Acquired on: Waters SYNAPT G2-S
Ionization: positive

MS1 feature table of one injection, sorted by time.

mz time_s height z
217.988 83 1.2e3 -
197.961 83 7.6e2 -
235.942 83 5.9e2 -
124.992 83 4.8e2 -
199.180 83 4.7e2 -
159.946 83 3.7e2 -
220.002 83 3.2e2 -
185.926 83 2.9e2 -
103.955 83 2.8e2 -
282.224 83 2.1e2 -
209.928 88 1.7e3 -
276.144 88 1.5e3 -
253.955 88 9.3e2 -
154.049 88 8.4e2 -
143.951 88 8.3e2 -
203.972 88 7.2e2 -
203.023 88 5.1e2 -
149.927 88 2.7e2 -
179.941 88 2.5e2 -
135.030 91 1.7e3 -
120.019 91 1.7e3 -
368.004 91 1.7e3 1
267.989 91 1.6e3 -
208.976 91 1.6e3 -
236.970 91 1.3e3 -
192.980 91 1.3e3 -
143.073 91 1.3e3 -
122.024 91 1.2e3 -
411.079 91 1.1e3 -
176.038 91 1.1e3 -
233.994 91 8.6e2 -
235.013 91 7.0e2 -
285.943 91 5.7e2 -
247.999 91 4.8e2 -
209.982 91 4.6e2 -
280.998 91 3.7e2 -
193.131 91 3.4e2 -
237.938 91 3.4e2 -
127.039 91 2.8e2 -
400.029 94 1.1e3 -
303.088 94 6.7e2 -
237.117 94 5.9e2 -
139.956 94 3.5e2 -
102.954 94 2.7e2 -
150.915 99 6.7e2 -
171.064 99 4.6e2 -
296.905 99 4.4e2 -
114.964 99 3.4e2 -
210.962 99 3.1e2 -
149.907 103 1.0e3 -
213.923 103 6.8e2 -
209.938 103 6.4e2 -
194.120 103 6.4e2 -
201.074 103 5.6e2 -
262.857 103 4.4e2 -
182.059 103 3.9e2 -
169.933 103 2.8e2 -
116.951 103 2.3e2 -
269.911 107 1.2e3 -
179.917 107 1.2e3 -
156.042 107 6.0e2 -
119.069 107 4.8e2 -
177.902 107 4.1e2 -
173.930 107 4.1e2 -
242.891 107 3.2e2 -
160.096 107 2.3e2 -
194.117 111 1.6e3 -
279.864 111 3.4e2 -
241.883 111 3.2e2 -
116.974 111 3.1e2 -
287.915 111 2.2e2 -
186.106 116 1.2e3 -
178.123 116 3.3e2 -
149.024 116 3.1e2 -
216.123 119 1.3e3 -
247.109 119 4.3e2 -
136.931 123 1.7e3 -
110.060 123 1.0e3 -
193.930 123 1.0e3 -
133.063 123 7.1e2 -
213.124 123 6.1e2 -
187.108 123 5.1e2 -
187.095 128 1.7e3 -
253.069 128 1.2e3 -
215.089 128 1.1e3 -
347.220 128 1.1e3 -
147.077 128 6.7e2 -
405.226 128 3.8e2 -
363.219 131 8.8e2 -
225.109 131 8.2e2 -
152.988 131 7.7e2 -
182.080 131 7.1e2 -
215.140 131 6.1e2 -
391.193 131 5.9e2 -
123.117 131 5.7e2 -
361.199 131 4.6e2 -
143.094 131 4.4e2 -
250.154 136 1.0e3 -
114.092 136 1.0e3 -
421.210 136 9.9e2 -
102.091 136 8.3e2 -
328.223 136 6.4e2 -
243.085 136 5.7e2 -
251.904 136 4.4e2 -
213.110 144 1.6e3 -
285.123 144 1.6e3 -
179.991 144 4.2e2 -
141.071 144 3.6e2 -
234.150 148 1.8e3 -
171.099 148 1.6e3 -
163.034 148 6.9e2 -
414.270 148 6.8e2 -
478.107 148 3.0e2 -
643.283 148 2.9e2 -
250.955 151 3.6e2 -
585.317 151 3.4e2 -
342.238 156 1.3e3 -
114.965 156 5.5e2 -
241.883 156 4.5e2 -
128.972 156 2.8e2 -
365.232 160 1.7e3 -
279.170 160 1.2e3 -
270.907 160 7.5e2 -
266.916 160 5.5e2 -
193.132 160 4.6e2 -
213.889 160 4.4e2 -
193.933 160 4.0e2 -
429.240 160 2.8e2 -
263.903 160 2.2e2 -
230.096 160 2.1e2 -
223.907 164 8.6e2 -
379.210 164 6.2e2 -
168.923 164 2.7e2 -
169.933 164 2.6e2 -
331.885 164 2.4e2 -
291.862 168 5.3e2 -
247.893 168 4.0e2 -
196.918 168 1.9e2 -
435.215 173 7.4e2 -
166.959 173 4.7e2 -
275.887 173 2.9e2 -
210.940 173 2.3e2 -
193.917 176 7.1e2 -
780.580 176 5.7e2 -
365.106 176 4.0e2 -
734.390 176 3.7e2 -
193.084 176 2.7e2 -
818.403 176 2.0e2 -
303.178 180 7.7e2 -
116.975 180 5.5e2 -
287.918 180 4.5e2 -
282.221 180 4.4e2 -
179.993 180 3.6e2 -
156.964 180 2.7e2 -
110.961 180 2.5e2 -
216.124 184 1.9e3 -
143.094 184 1.5e3 -
207.100 184 1.0e3 -
123.117 184 7.8e2 -
202.107 184 5.5e2 -
357.843 184 5.0e2 -
385.273 184 4.0e2 -
331.227 184 3.8e2 -
110.010 184 2.9e2 -
313.213 184 2.9e2 -
104.009 184 2.5e2 -
427.261 188 8.6e2 3
348.173 188 6.4e2 -
481.260 193 1.5e3 -
437.235 193 1.3e3 -
220.112 193 5.4e2 -
143.981 193 3.9e2 -
210.112 193 3.1e2 -
131.972 193 2.8e2 -
149.023 193 2.8e2 -
101.957 193 2.7e2 -
125.972 193 2.6e2 -
181.933 196 1.6e3 -
120.081 196 1.3e3 -
347.204 196 1.3e3 -
108.962 196 5.0e2 -
247.888 196 4.2e2 -
243.897 196 4.0e2 -
262.856 196 3.5e2 -
221.075 201 4.8e2 -
252.898 201 3.7e2 -
234.942 201 3.2e2 -
348.161 204 1.6e3 -
124.956 204 6.9e2 -
103.956 204 5.1e2 -
267.172 204 4.9e2 -
370.185 204 3.0e2 -
536.343 204 2.6e2 -
546.279 204 2.5e2 -
189.938 204 2.0e2 -
199.094 204 1.9e2 -
271.151 208 9.1e2 -
270.910 208 7.5e2 -
166.090 208 5.8e2 -
217.860 208 4.9e2 -
148.062 208 4.6e2 -
250.957 208 3.5e2 -
100.510 208 3.1e2 -
124.087 208 2.1e2 -
110.975 212 9.9e2 -
130.066 212 8.2e2 -
199.941 212 6.5e2 -
301.076 212 5.8e2 -
381.081 212 5.8e2 -
140.994 212 4.6e2 -
178.909 212 4.3e2 -
173.931 212 4.2e2 -
140.962 212 3.3e2 -
206.951 212 2.3e2 -
218.864 212 1.9e2 -
391.230 216 6.9e2 -
251.900 216 5.4e2 -
221.115 216 2.5e2 -
225.912 216 2.4e2 -
221.162 216 2.0e2 -
137.965 221 4.3e2 -
234.865 221 3.9e2 -
231.961 221 2.4e2 -
235.170 221 1.7e2 -
416.225 224 1.2e3 -
243.120 224 8.5e2 -
214.918 224 7.1e2 -
188.105 224 5.3e2 -
220.935 224 4.3e2 -
308.868 224 3.0e2 -
193.937 224 2.6e2 -
216.933 224 2.4e2 -
136.062 224 1.9e2 -
525.287 229 1.2e3 -
569.313 229 1.1e3 -
191.932 229 8.4e2 -
133.086 229 8.3e2 -
435.175 229 7.3e2 -
246.894 229 6.7e2 -
193.919 229 5.2e2 -
251.904 229 4.2e2 -
310.936 229 3.5e2 -
185.884 229 3.3e2 -
178.123 229 2.8e2 -
391.492 229 2.1e2 -
158.004 229 2.1e2 -
269.910 232 1.5e3 -
197.917 232 6.7e2 -
219.933 232 4.7e2 -
365.105 232 4.6e2 -
101.965 232 4.3e2 -
130.008 232 2.8e2 -
126.960 232 2.6e2 -
329.847 232 2.5e2 -
303.884 232 2.3e2 -
142.967 236 1.4e3 -
243.886 236 5.3e2 -
288.920 236 3.9e2 -
210.931 236 3.1e2 -
118.065 236 3.0e2 -
369.180 241 1.4e3 -
270.907 241 8.1e2 -
222.960 241 7.3e2 -
152.922 241 3.1e2 -
210.944 241 2.8e2 -
288.915 241 2.6e2 -
194.930 241 2.2e2 -
270.888 241 1.7e2 -
414.211 244 2.9e2 -
181.987 244 2.3e2 -
402.810 244 2.0e2 -
100.933 244 1.7e2 -
411.752 244 1.7e2 -
184.885 249 1.4e3 -
189.048 249 1.0e3 -
196.913 249 9.9e2 -
262.857 249 5.4e2 -
435.257 249 3.0e2 -
121.958 249 2.8e2 -
116.968 249 2.5e2 -
149.023 249 2.4e2 -
308.862 249 1.9e2 -
102.955 252 5.4e2 -
187.126 252 4.7e2 -
248.904 252 3.0e2 -
246.890 252 2.7e2 -
189.947 252 2.6e2 -
335.866 252 2.3e2 -
318.856 252 1.6e2 -
138.964 257 6.0e2 -
133.912 257 4.9e2 -
210.115 257 4.6e2 -
177.902 257 4.2e2 -
215.889 257 3.8e2 -
109.970 257 3.5e2 -
128.971 257 3.0e2 -
149.954 257 2.5e2 -
105.963 257 2.2e2 -
389.811 257 2.0e2 -
478.106 257 1.7e2 -
158.962 261 2.0e3 -
141.959 261 1.6e3 -
755.367 261 1.6e3 2
755.116 261 1.1e3 -
192.931 261 6.3e2 -
145.930 261 4.0e2 -
144.982 261 3.4e2 -
219.898 261 2.7e2 -
101.958 261 2.1e2 -
118.937 261 1.7e2 -
209.942 264 7.9e2 -
185.928 264 4.1e2 -
207.984 264 4.0e2 -
367.827 264 3.5e2 -
116.972 264 3.2e2 -
192.921 264 2.6e2 -
269.876 264 2.4e2 -
172.862 264 2.2e2 -
154.967 264 2.2e2 -
311.936 264 1.8e2 -
225.894 264 1.8e2 -
257.136 269 1.6e3 -
227.884 269 9.8e2 -
174.128 269 5.5e2 -
287.921 269 5.0e2 -
110.976 269 2.5e2 -
305.867 269 1.4e2 -
408.853 269 1.3e2 -
193.120 272 1.9e3 -
169.933 272 4.0e2 -
479.284 272 2.8e2 -
168.927 272 2.7e2 -
189.866 272 2.5e2 -
217.885 272 2.4e2 -
166.934 272 2.2e2 -
199.945 272 2.2e2 -
197.911 277 8.0e2 -
242.891 277 5.2e2 -
251.899 277 5.0e2 -
112.967 277 4.5e2 -
288.863 277 3.4e2 -
270.914 277 3.3e2 -
110.961 277 2.8e2 -
261.127 277 2.7e2 -
127.979 277 2.6e2 -
127.969 277 2.3e2 -
213.923 280 7.5e2 -
514.282 280 4.8e2 -
255.118 280 3.3e2 -
204.949 280 2.1e2 -
131.973 280 2.0e2 -
190.953 280 1.7e2 -
290.858 285 1.9e3 -
479.198 285 1.2e3 -
525.285 285 9.3e2 -
254.140 285 6.0e2 -
144.993 285 3.6e2 -
375.852 285 2.7e2 -
225.910 285 2.7e2 -
239.957 285 2.5e2 -
218.868 285 2.2e2 -
247.892 289 5.4e2 -
258.886 289 4.5e2 -
275.888 289 4.0e2 -
285.884 289 3.2e2 -
348.888 289 2.5e2 -
156.964 289 2.4e2 -
117.935 292 1.7e3 -
138.990 292 8.5e2 -
102.013 292 8.0e2 -
165.922 292 3.0e2 -
207.987 292 2.8e2 -
127.973 292 2.7e2 -
177.128 297 7.0e2 -
237.938 297 5.9e2 -
251.907 297 4.5e2 -
182.962 297 2.6e2 -
126.961 297 2.4e2 -
157.892 297 2.0e2 -
286.921 300 1.3e3 -
158.002 300 2.4e2 -
105.954 300 1.9e2 -
191.933 305 7.2e2 -
188.938 305 7.0e2 -
279.864 305 6.8e2 -
193.936 305 2.9e2 -
205.060 305 2.7e2 -
115.980 305 2.6e2 -
149.907 308 9.0e2 -
291.859 308 5.5e2 -
266.914 308 5.4e2 -
287.916 308 4.1e2 -
241.884 308 3.8e2 -
139.963 308 2.6e2 -
317.853 308 2.2e2 -
114.971 313 1.7e3 -
309.937 313 1.5e3 -
156.890 313 1.2e3 -
357.839 313 4.7e2 -
140.974 313 3.5e2 -
